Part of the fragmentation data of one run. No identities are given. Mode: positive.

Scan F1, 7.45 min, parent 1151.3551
above 50% of base peak: 203.0517. 10-50%: 379.1086 / 409.1077 / 765.2350. below 10%: 192.0631 / 221.0384 / 637.2303 / 670.4448 / 871.1627 / 1029.9097.

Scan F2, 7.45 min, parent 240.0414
above 50% of base peak: 128.0601 / 138.0442 / 183.0449. 10-50%: 105.0695 / 106.0063 / 106.0714 / 127.0524 / 135.0058 / 137.0581 / 139.0525 / 142.0698 / 155.0493 / 168.0570 / 211.0392. below 10%: 114.0466 / 114.0619 / 122.9516 / 129.0633 / 148.9667 / 166.0419 / 193.0643.

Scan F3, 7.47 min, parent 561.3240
above 50% of base peak: 105.0733 / 137.0541 / 147.0781 / 159.1176 / 173.0959 / 190.1291 / 215.1063 / 261.0442. 10-50%: 101.0235 / 129.0712 / 138.0434 / 143.1054 / 145.0977 / 176.0778 / 190.0957 / 191.1745 / 204.1365 / 313.1419 / 314.1464 / 325.1107 / 501.2410 / 543.3280.

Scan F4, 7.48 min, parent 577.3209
above 50% of base peak: 151.1105 / 207.0952 / 559.3215. 10-50%: 108.0888 / 109.0650 / 122.0371 / 123.0474 / 123.0664 / 127.0370 / 164.1131 / 166.0831 / 192.0646 / 215.0706 / 237.1158 / 267.0638 / 295.1545 / 305.0688 / 335.1856 / 391.0710 / 397.1977 / 503.2971 / 515.3304.

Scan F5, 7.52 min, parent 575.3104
above 50% of base peak: 575.3156. 10-50%: 111.0413 / 112.1137 / 147.1157 / 149.0933 / 150.0995 / 151.0753 / 151.1093 / 173.1289 / 175.0321 / 189.0536 / 189.1247 / 200.1146 / 203.0697 / 228.0817 / 243.1747 / 255.1329 / 257.1862 / 289.0728 / 342.2644 / 475.2818 / 557.3032.

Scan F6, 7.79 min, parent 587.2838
above 50% of base peak: 107.0847 / 115.0372 / 127.0737 / 135.1159 / 153.0410 / 153.0886 / 161.0944 / 173.0942 / 177.0712 / 203.0503 / 207.0611 / 225.0883. 10-50%: 104.1076 / 108.0888 / 109.0650 / 110.0674 / 167.0860 / 179.1058 / 249.1436 / 321.2159 / 333.1696 / 363.1784.

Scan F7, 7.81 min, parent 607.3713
above 50% of base peak: 181.1334 / 209.1268. 10-50%: 104.0690 / 151.0754 / 165.0899 / 322.2119 / 365.2577. below 10%: 107.0815 / 127.0727 / 169.0984 / 177.0849 / 189.1293 / 197.0895 / 197.1307 / 226.9792 / 235.1815 / 237.0710 / 256.1302 / 265.1425 / 300.2049 / 343.1380 / 381.2525.

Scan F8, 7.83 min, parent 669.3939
above 50% of base peak: 195.1123 / 294.1796. 10-50%: 104.1063 / 143.0847 / 151.0710 / 163.1104 / 167.1172 / 204.0892 / 231.1430 / 258.1937 / 397.1565 / 449.1458 / 544.3086 / 611.2650 / 669.3879. below 10%: 185.1654 / 187.1170 / 233.0318 / 261.1795 / 265.1436 / 489.0918 / 651.3062.

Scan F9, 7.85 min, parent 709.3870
above 50% of base peak: 709.3885. 10-50%: 127.0755 / 135.0782 / 137.0581 / 233.0564 / 290.1748. below 10%: 119.0842 / 161.0944 / 173.0914 / 177.1272 / 187.1425 / 219.0639 / 226.0469 / 249.0933 / 261.1507 / 264.1650 / 280.0918 / 287.1273 / 307.2052 / 320.1920 / 400.2281 / 437.1090.

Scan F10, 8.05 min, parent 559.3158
above 50% of base peak: 107.0848 / 108.0885 / 119.0861 / 125.0574 / 125.0770 / 125.0922 / 159.0820 / 159.1157 / 160.0824 / 190.1672 / 207.1152 / 339.2296. 10-50%: 121.0930 / 155.0831 / 172.1149 / 198.1213 / 211.1494 / 313.1786 / 435.2318 / 441.2604 / 469.2729 / 501.2774.

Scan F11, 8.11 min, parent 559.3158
above 50% of base peak: 107.0848 / 137.0583 / 147.0804 / 157.1002 / 159.0813 / 163.1105 / 291.1574 / 515.2977 / 541.3293. 10-50%: 125.0999 / 196.1235 / 225.0656 / 269.0247 / 293.1665 / 306.1619 / 309.0139 / 357.2011 / 375.2143 / 405.2024 / 419.2401 / 424.1290 / 430.2683.

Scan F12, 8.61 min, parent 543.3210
above 50% of base peak: 543.3230. 10-50%: 105.0695 / 111.0416 / 121.0646 / 121.1023 / 123.0436 / 135.0786 / 157.1001 / 159.1180 / 161.1314 / 173.0537 / 173.0914 / 183.0787 / 183.1117 / 189.0870 / 269.1161 / 287.0251 / 303.1592 / 319.1845 / 339.1922 / 359.2140 / 445.3075.

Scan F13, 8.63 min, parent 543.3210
above 50% of base peak: 102.0648 / 107.0492 / 109.0647 / 109.1012 / 131.0860 / 133.1020 / 137.0949 / 145.1015 / 158.9959 / 172.1197 / 184.0763 / 185.0956 / 197.0903 / 203.1044 / 207.1000 / 235.1444 / 265.1549 / 283.1735 / 387.2223 / 389.2386 / 417.2605. 10-50%: 333.1647.

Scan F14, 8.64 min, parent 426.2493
above 50% of base peak: 136.0612. 10-50%: 109.0650 / 135.0800. below 10%: 109.1001 / 110.0674 / 112.0772 / 114.0547 / 119.0829 / 127.0407 / 127.0758 / 131.0845 / 135.1142 / 137.0946 / 147.0815 / 155.0489 / 155.0673 / 159.1172 / 199.1480 / 229.0390 / 236.1636 / 246.1106 / 325.0915.

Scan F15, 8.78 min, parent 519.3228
above 50% of base peak: 107.0846 / 109.0619 / 135.0790 / 149.1310 / 184.0751. 10-50%: 101.0592 / 119.0839 / 121.0998 / 129.0672 / 141.0890 / 143.0847 / 163.1104 / 171.1050 / 187.1099 / 189.0723 / 190.0693 / 205.1195 / 207.1269 / 223.1471 / 279.0649 / 335.2553 / 519.3237.

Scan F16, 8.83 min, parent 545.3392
above 50% of base peak: 109.0662 / 545.3431. 10-50%: 121.0613 / 123.0781 / 123.1164 / 124.0486 / 124.0757 / 125.0960 / 137.0945 / 141.0902 / 144.1080 / 145.0974 / 178.0984 / 183.1205 / 187.1094 / 194.1253 / 207.0677 / 215.1216 / 219.1306 / 233.1505 / 285.1831 / 358.2080.

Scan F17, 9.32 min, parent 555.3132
above 50% of base peak: 555.3127. 10-50%: 123.0436 / 125.0960 / 151.0724 / 193.0354 / 222.9649 / 241.1223 / 276.1271 / 349.1389 / 483.0704. below 10%: 101.0581 / 111.0309 / 114.0603 / 121.0651 / 149.1301 / 203.0502 / 203.0700 / 245.1671 / 251.1748 / 273.0375 / 297.1491 / 470.3595.

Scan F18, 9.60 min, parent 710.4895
above 50% of base peak: 710.4881. 10-50%: 112.0863 / 123.1164 / 131.0859 / 142.1566 / 145.0564 / 149.0555 / 165.0855 / 171.1156 / 183.1018 / 185.1310 / 191.1068 / 192.1413 / 199.1476 / 204.9872 / 207.1347 / 213.1989 / 254.1318 / 255.1403 / 286.2115 / 311.3032 / 662.4704.

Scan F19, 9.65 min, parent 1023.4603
above 50% of base peak: 1023.4599. 10-50%: 203.0668 / 225.1071 / 277.1468. below 10%: 113.0582 / 177.0921 / 187.1094 / 245.0487 / 265.1417 / 305.0692 / 313.1236 / 321.1826 / 356.2793 / 375.0872 / 419.2401 / 459.0932 / 567.2177 / 573.3517 / 617.1118 / 635.8539 / 984.5873.

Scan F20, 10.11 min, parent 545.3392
above 50% of base peak: 545.3454. 10-50%: 117.0670 / 125.0970 / 139.0733 / 145.0974 / 149.0949 / 159.0779 / 159.1129 / 174.1364 / 175.0710 / 187.1103 / 194.1254 / 199.1187 / 216.0707 / 251.1419 / 527.3333. below 10%: 150.0124 / 183.1156 / 228.9295 / 363.1585 / 389.2727 / 469.3181.

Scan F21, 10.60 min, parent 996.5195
above 50% of base peak: 145.0491 / 163.0599 / 313.2720 / 331.2823. 10-50%: 127.0376 / 239.2359 / 257.2458 / 325.1103. below 10%: 112.0457 / 114.0639 / 115.0395 / 135.0859 / 151.0357 / 164.1144 / 167.1083 / 197.1331 / 207.0651 / 233.1500 / 466.3274 / 507.2707 / 519.1672 / 708.1497.

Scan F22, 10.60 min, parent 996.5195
above 50% of base peak: 145.0495 / 163.0587 / 313.2717 / 331.2829. 10-50%: 103.0383 / 127.0384 / 239.2354. below 10%: 109.0649 / 165.0899 / 169.1188 / 185.1286 / 205.1213 / 248.0071 / 257.1880 / 339.2232 / 363.2621 / 367.2083 / 401.2870 / 455.2400 / 712.8535 / 719.4062 / 810.5499.

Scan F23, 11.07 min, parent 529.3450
above 50% of base peak: 511.3411 / 529.3488. 10-50%: 119.0842 / 120.0888 / 125.0960 / 133.0994 / 135.1143 / 137.0945 / 146.0777 / 148.1162 / 152.0755 / 170.1069 / 179.1068 / 181.1005 / 182.0790 / 187.1474 / 194.0778 / 215.1415 / 219.0619 / 227.1450 / 237.0887 / 255.0469.

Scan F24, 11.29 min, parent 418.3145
above 50% of base peak: 107.0845 / 108.0446 / 111.1146 / 174.1359. 10-50%: 109.0542 / 111.0778 / 123.1164 / 126.0529 / 132.0377 / 132.0845 / 137.0945 / 143.0824 / 144.0623 / 149.0467 / 157.0972 / 162.0779 / 262.1740. below 10%: 129.0633 / 145.0459.

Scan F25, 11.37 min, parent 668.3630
above 50% of base peak: 147.0432 / 175.0388. 10-50%: 119.0487. below 10%: 111.0783 / 133.1005 / 135.0784 / 153.1303 / 181.1004 / 187.0716 / 187.1431 / 191.0308 / 193.0480 / 199.0746 / 221.1311 / 228.1525 / 229.1264 / 285.0780 / 291.1750 / 305.1856 / 307.1850 / 435.2596 / 610.3707.

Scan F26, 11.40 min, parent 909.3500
above 50% of base peak: 607.3073 / 909.3450. 10-50%: 120.0556 / 205.1563 / 273.0606 / 308.1703 / 445.2533 / 612.2427. below 10%: 123.0800 / 138.0962 / 141.0887 / 147.1157 / 178.1221 / 187.1472 / 189.1579 / 209.1297 / 281.2212 / 303.2314 / 341.0468 / 500.3026 / 527.2965 / 721.3990.

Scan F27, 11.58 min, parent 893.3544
above 50% of base peak: 607.3092 / 893.3517. 10-50%: 133.0977 / 158.1598 / 184.0732 / 255.1747 / 337.0300 / 405.0774. below 10%: 109.0253 / 151.1129 / 157.0962 / 159.1172 / 161.0944 / 184.0907 / 185.0467 / 204.1453 / 227.1086 / 229.1970 / 234.0959 / 237.1632 / 445.2563 / 654.3890.

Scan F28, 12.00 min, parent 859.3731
above 50% of base peak: 303.0492. 10-50%: 111.0782 / 125.0960 / 159.1186 / 161.1339 / 215.1418 / 335.2574. below 10%: 105.0347 / 110.0638 / 136.0602 / 165.1224 / 171.1185 / 177.1633 / 196.9827 / 211.1492 / 219.1368 / 236.1635 / 240.1460 / 261.2177 / 273.1805 / 289.2497 / 415.2692.

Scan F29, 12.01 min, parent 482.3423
above 50% of base peak: 104.1064. 10-50%: 124.9998 / 184.0721. below 10%: 106.0720 / 107.0848 / 108.0888 / 119.0839 / 133.9834 / 135.1144 / 146.0653 / 161.1339 / 166.0602 / 174.1345 / 182.1164 / 185.1289 / 192.0929 / 201.1635 / 210.1321 / 210.1859 / 226.1463 / 274.2154 / 313.2734.

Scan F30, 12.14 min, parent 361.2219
above 50% of base peak: 105.0697 / 139.0021. 10-50%: 107.0848 / 109.0983 / 111.0065 / 121.0994 / 129.0169 / 141.0731 / 155.0336 / 158.0984 / 159.0779 / 164.0743 / 199.1527. below 10%: 109.0615 / 141.0613 / 161.0977 / 170.1025.

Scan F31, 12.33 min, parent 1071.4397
above 50% of base peak: 207.0651 / 303.0490. 10-50%: 369.1143 / 785.3702. below 10%: 108.0457 / 119.0496 / 122.0792 / 145.0474 / 161.0962 / 175.0390 / 219.0947 / 306.0009 / 307.1874 / 342.3312 / 343.1440 / 351.1096 / 371.2560 / 383.2799 / 401.3008 / 491.1669 / 568.3563 / 688.3903.

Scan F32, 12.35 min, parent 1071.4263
above 50% of base peak: 207.0642 / 1071.4171. 10-50%: 303.0489. below 10%: 124.1203 / 137.0959 / 165.0903 / 175.0390 / 224.1533 / 291.1220 / 295.1307 / 327.1518 / 342.3376 / 346.1412 / 351.1065 / 369.1141 / 383.2853 / 394.2817 / 485.3299 / 621.2478 / 745.4067 / 767.3519 / 785.3733.

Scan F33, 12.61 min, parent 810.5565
above 50% of base peak: 133.0849. 10-50%: 121.0651 / 165.0900 / 171.0792 / 177.1124 / 247.2043 / 291.2314. below 10%: 117.0891 / 134.1026 / 149.0979 / 155.1089 / 161.0944 / 181.1012 / 190.1291 / 213.1636 / 219.1205 / 255.1615 / 273.2204 / 289.2551 / 339.1914 / 550.5136 / 551.2935.

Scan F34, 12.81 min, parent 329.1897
above 50% of base peak: 114.9933 / 119.0839. 10-50%: 103.0523 / 105.0695 / 107.0500 / 107.0848 / 117.0691 / 141.0450 / 167.0681 / 173.0823 / 187.1119 / 238.0532. below 10%: 121.0994 / 149.1100 / 187.0054 / 194.1087.

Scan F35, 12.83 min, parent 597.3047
above 50% of base peak: 105.0672 / 107.0854 / 109.1008 / 117.0669 / 123.0401 / 125.0239 / 127.0369 / 127.0751 / 159.0785 / 159.1173 / 195.9839 / 197.1315 / 207.1149 / 209.1297 / 211.1495 / 237.1218 / 249.1668 / 289.1748 / 303.0448 / 435.2581 / 597.3051. 10-50%: 235.0766.

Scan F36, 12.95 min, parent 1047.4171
above 50% of base peak: 1047.4191. 10-50%: 160.9079 / 761.3693. below 10%: 110.1037 / 111.0781 / 133.1084 / 137.0931 / 263.0986 / 283.1783 / 284.1798 / 318.2047 / 330.1727 / 333.2580 / 466.3940 / 505.1364 / 611.5755 / 638.5605 / 648.4595 / 807.5016 / 897.5088 / 1011.5308 / 1028.5765.

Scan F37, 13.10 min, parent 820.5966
above 50% of base peak: 133.0851. 10-50%: 108.0515 / 111.1153 / 117.0895 / 127.0725 / 150.0953 / 436.2930. below 10%: 115.0725 / 123.0781 / 143.0847 / 157.0961 / 161.1136 / 165.1255 / 169.1974 / 173.0595 / 177.1079 / 189.0883 / 189.1627 / 209.0699 / 230.1223 / 248.1377 / 301.2721.

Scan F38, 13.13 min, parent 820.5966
above 50% of base peak: 133.0857. 10-50%: 109.0650 / 117.0899 / 122.0765 / 125.0575 / 137.0945 / 177.1151 / 185.1299 / 193.1204 / 201.1629 / 204.0860 / 223.1507 / 230.1141 / 240.1499 / 243.2121 / 253.1568 / 349.2678 / 369.2727 / 381.0362 / 569.3851 / 705.5026 / 739.5119.

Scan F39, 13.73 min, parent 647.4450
above 50% of base peak: 247.0571 / 247.1291 / 647.4468. 10-50%: 107.0848 / 109.1002 / 123.0781 / 124.0819 / 133.1005 / 149.1311 / 159.1128 / 163.1457 / 165.1027 / 223.0568 / 233.0761 / 234.1176 / 251.1255 / 277.2200 / 335.2190 / 351.2148 / 361.2308 / 407.0351 / 629.4403.

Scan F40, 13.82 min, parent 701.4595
above 50% of base peak: 107.0849 / 701.4586. 10-50%: 110.1070 / 119.0841 / 133.1005 / 134.1104 / 135.0781 / 175.1119 / 183.1348 / 188.1477 / 189.1651 / 191.1030 / 194.1111 / 195.1181 / 197.1287 / 211.0941 / 256.2132 / 269.1726 / 279.1608 / 291.1043 / 363.2151 / 436.3288.

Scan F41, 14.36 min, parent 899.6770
above 50% of base peak: 899.6740. 10-50%: 121.1005. below 10%: 107.0848 / 113.0947 / 125.0960 / 135.1142 / 171.1005 / 224.1635 / 225.1239 / 247.2507 / 249.1440 / 255.0800 / 255.2125 / 278.2145 / 302.2169 / 313.2704 / 499.3213 / 500.3987 / 505.1783 / 537.3386 / 831.3257 / 881.6659.

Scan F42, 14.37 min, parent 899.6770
above 50% of base peak: 899.6755. 10-50%: 118.0827 / 250.0720. below 10%: 121.0630 / 134.0602 / 151.1093 / 157.0435 / 165.0937 / 181.0541 / 197.1234 / 202.1743 / 211.1130 / 239.1853 / 352.0190 / 354.9179 / 408.1792 / 457.2185 / 469.2130 / 599.3600 / 619.4147 / 639.5546 / 821.6408.

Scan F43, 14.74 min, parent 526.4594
above 50% of base peak: 526.4594. 10-50%: 107.0832 / 109.0867 / 123.0781 / 142.0858 / 147.1164 / 164.1451 / 176.1431 / 210.1479 / 222.1470. below 10%: 102.0894 / 134.0589 / 137.0619 / 165.0862 / 168.0660 / 196.1346 / 207.0612 / 224.0451 / 234.1482 / 238.1812 / 290.1266 / 371.3060.

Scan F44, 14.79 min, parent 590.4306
above 50% of base peak: 410.3484. 10-50%: 121.0650 / 121.0998 / 409.3455 / 590.4287. below 10%: 105.0699 / 111.0416 / 131.0826 / 133.1022 / 139.1137 / 146.1069 / 153.0888 / 155.1046 / 160.1219 / 179.1426 / 185.1286 / 186.1322 / 191.1363 / 235.1709 / 241.1841 / 271.2014 / 394.2474.

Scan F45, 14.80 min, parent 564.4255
above 50% of base peak: 136.0609. 10-50%: 133.1004 / 165.0900. below 10%: 107.0848 / 110.0675 / 113.0580 / 123.1126 / 131.0820 / 137.0583 / 139.0772 / 147.0445 / 149.0932 / 163.1457 / 164.0831 / 183.1160 / 187.1188 / 197.1283 / 199.0356 / 225.1642 / 259.1210 / 335.3141 / 426.3415.

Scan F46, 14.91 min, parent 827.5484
above 50% of base peak: 827.5457. 10-50%: 329.1694. below 10%: 121.0964 / 127.0758 / 149.1311 / 163.0707 / 165.1265 / 196.1395 / 209.1096 / 247.0568 / 297.1873 / 320.2230 / 347.2162 / 425.3998 / 442.2916 / 443.2827 / 487.3883 / 497.2991 / 544.4299 / 571.3015 / 665.4992 / 729.4860.

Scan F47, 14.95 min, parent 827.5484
above 50% of base peak: 827.5516. 10-50%: 130.0864 / 171.1185 / 172.1330 / 174.1358 / 187.1472 / 337.1764 / 353.0966 / 373.2883 / 571.3091. below 10%: 129.0554 / 136.0607 / 174.1016 / 193.1201 / 221.0743 / 237.0035 / 259.2045 / 317.2138 / 333.1633 / 351.2282 / 440.2442 / 497.3040.

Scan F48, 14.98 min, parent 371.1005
above 50% of base peak: 250.9668 / 266.9987. 10-50%: 119.0839 / 123.0819 / 145.1019 / 191.0022 / 192.9802 / 207.0402 / 223.0883 / 241.1895 / 281.0473 / 327.1125 / 339.1150. below 10%: 147.0654 / 156.1008 / 187.0763.

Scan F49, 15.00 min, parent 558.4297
above 50% of base peak: 558.4282. 10-50%: 172.1197 / 244.1311 / 256.1339. below 10%: 105.0694 / 109.0982 / 121.0995 / 123.1016 / 133.0997 / 135.0781 / 135.1181 / 149.1315 / 159.1177 / 162.1258 / 164.1496 / 210.1299 / 211.0245 / 215.1785 / 257.1436 / 283.0503 / 358.0700 / 540.4042.

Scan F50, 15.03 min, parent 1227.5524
above 50% of base peak: 593.2737. 10-50%: 115.0740 / 207.1397. below 10%: 141.1436 / 203.1057 / 287.1657 / 341.1489 / 350.2175 / 561.3808 / 593.4415 / 635.4703 / 724.3874 / 782.4222 / 804.4582.

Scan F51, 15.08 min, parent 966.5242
above 50% of base peak: 129.0910 / 157.0856. 10-50%: 271.1527. below 10%: 121.1028 / 125.0212 / 125.0959 / 127.0369 / 158.1071 / 169.0490 / 173.1510 / 187.0668 / 229.1450 / 241.1033 / 253.1578 / 319.1835 / 355.1783 / 361.1454 / 415.1869 / 450.3626 / 526.3483 / 654.3713 / 951.6312.

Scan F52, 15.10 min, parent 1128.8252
above 50% of base peak: 752.6515 / 1128.8210. 10-50%: 109.1012 / 128.0794 / 129.0546 / 688.6071 / 720.6237 / 884.6974. below 10%: 135.1183 / 187.1472 / 188.1200 / 222.0739 / 296.2526 / 346.1927 / 421.2316 / 435.1956 / 495.2557 / 516.3274 / 580.5032 / 618.4686 / 988.6526 / 1092.6880.

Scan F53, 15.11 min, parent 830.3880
above 50% of base peak: 284.1041. 10-50%: 149.0575 / 151.0752 / 157.1003 / 161.0615 / 161.0944 / 163.0750 / 177.0565 / 177.0851 / 184.0717 / 235.1658 / 281.1154 / 283.0969 / 293.1171 / 300.0980 / 308.1397 / 308.1768 / 309.1115 / 309.1458 / 324.1343 / 325.1414 / 513.2237.

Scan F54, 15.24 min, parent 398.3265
above 50% of base peak: 140.0700. 10-50%: 108.0784 / 116.0737 / 119.0849 / 124.0751 / 125.0960 / 129.0005 / 154.0860 / 165.0812 / 167.0797 / 264.2663 / 332.2973 / 350.3030 / 381.1714. below 10%: 100.0764 / 107.0866 / 162.1360 / 175.0024 / 198.0921 / 204.0910.

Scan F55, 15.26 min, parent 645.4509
above 50% of base peak: 111.0792 / 121.0649 / 121.1000 / 125.0949 / 133.1005 / 365.1915 / 515.3245. 10-50%: 109.0990 / 119.0839 / 131.0824 / 132.0899 / 135.0786 / 159.0827 / 173.1278 / 193.1201 / 208.1036 / 225.1071 / 317.2086 / 349.2370 / 367.2406 / 389.1926 / 554.4785.

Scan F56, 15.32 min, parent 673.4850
above 50% of base peak: 461.3326 / 560.4002 / 673.4839. 10-50%: 107.0848 / 117.0965 / 134.1046 / 135.1182 / 192.1129 / 198.0813 / 215.0707 / 231.1412 / 271.0749 / 290.1779 / 359.2412 / 393.2284 / 415.3321 / 442.3297 / 514.3967 / 530.3909 / 574.4220 / 597.2458 / 643.4754.

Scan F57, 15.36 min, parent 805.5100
above 50% of base peak: 805.5050. 10-50%: 497.3065. below 10%: 111.1145 / 121.0678 / 127.0867 / 147.0434 / 163.0747 / 165.0872 / 172.1194 / 181.1202 / 184.0721 / 207.0999 / 211.1443 / 251.1420 / 373.2750 / 427.1914 / 439.1906 / 525.3224 / 539.3680 / 549.2641 / 575.2576 / 575.4896.

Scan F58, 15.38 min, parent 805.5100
above 50% of base peak: 805.5054. 10-50%: 184.0718 / 549.2618. below 10%: 137.0592 / 146.0993 / 175.1486 / 191.1793 / 197.1322 / 209.1272 / 227.1450 / 331.1819 / 387.2094 / 439.1924 / 467.3521 / 497.3080 / 507.3189 / 509.3206 / 529.2750 / 661.4821 / 681.4150 / 787.3716 / 787.5392.

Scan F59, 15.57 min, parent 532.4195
above 50% of base peak: 121.0994 / 139.1104 / 185.1174 / 201.1583 / 259.1524 / 302.2570 / 313.2757. 10-50%: 102.0736 / 103.0733 / 105.0668 / 107.0849 / 108.0567 / 109.1012 / 119.0837 / 121.0614 / 133.0644 / 149.1312 / 177.1631 / 199.1478 / 206.1159 / 371.1277 / 400.3595.

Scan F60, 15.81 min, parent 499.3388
above 50% of base peak: 105.0696 / 191.1037 / 235.1282. 10-50%: 107.0521 / 107.0832 / 108.0888 / 144.0798 / 161.1316 / 171.1140 / 178.0938 / 192.1461 / 193.1190 / 267.1353 / 283.2598 / 367.7975 / 387.2496 / 404.3539. below 10%: 231.1852 / 271.1329 / 342.8431.

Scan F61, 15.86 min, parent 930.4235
above 50% of base peak: 119.0844 / 767.2865 / 885.3649. 10-50%: 107.0848 / 111.0799 / 130.0523 / 132.0854 / 153.0901 / 187.1472 / 251.1145 / 252.1638 / 455.0950 / 627.4511 / 649.2002 / 689.2378 / 729.2806 / 807.3225. below 10%: 152.1139 / 275.1667 / 355.2241 / 451.2582 / 611.1823.

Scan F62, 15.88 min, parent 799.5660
above 50% of base peak: 184.0722. 10-50%: 185.0764. below 10%: 107.0490 / 109.1012 / 113.0957 / 131.0860 / 145.0391 / 147.1163 / 181.0849 / 191.1745 / 213.1234 / 217.1544 / 223.1302 / 263.2366 / 273.2032 / 281.1632 / 296.2526 / 460.3142 / 471.3468 / 681.4778 / 781.5596 / 799.5641.

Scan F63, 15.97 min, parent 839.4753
above 50% of base peak: 839.4732. 10-50%: 611.3415 / 725.4044. below 10%: 120.0895 / 161.1297 / 163.1496 / 170.1160 / 191.1046 / 217.0475 / 245.1473 / 246.1919 / 269.1385 / 273.1832 / 337.2697 / 346.0641 / 365.1925 / 375.2088 / 383.2033 / 561.3224 / 573.1779 / 593.3322 / 595.4646.

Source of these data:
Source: Oldenlandia diffusa
Instrument: 6545 Q-TOF LC/MS
Preparation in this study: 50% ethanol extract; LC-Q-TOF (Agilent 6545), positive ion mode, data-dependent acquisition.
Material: herbal medicine (traditional Chinese medicine) extract
Extract: 50% ethanol
Study: TCM BHSSC 50% EtOH extract Positive ion data
MassIVE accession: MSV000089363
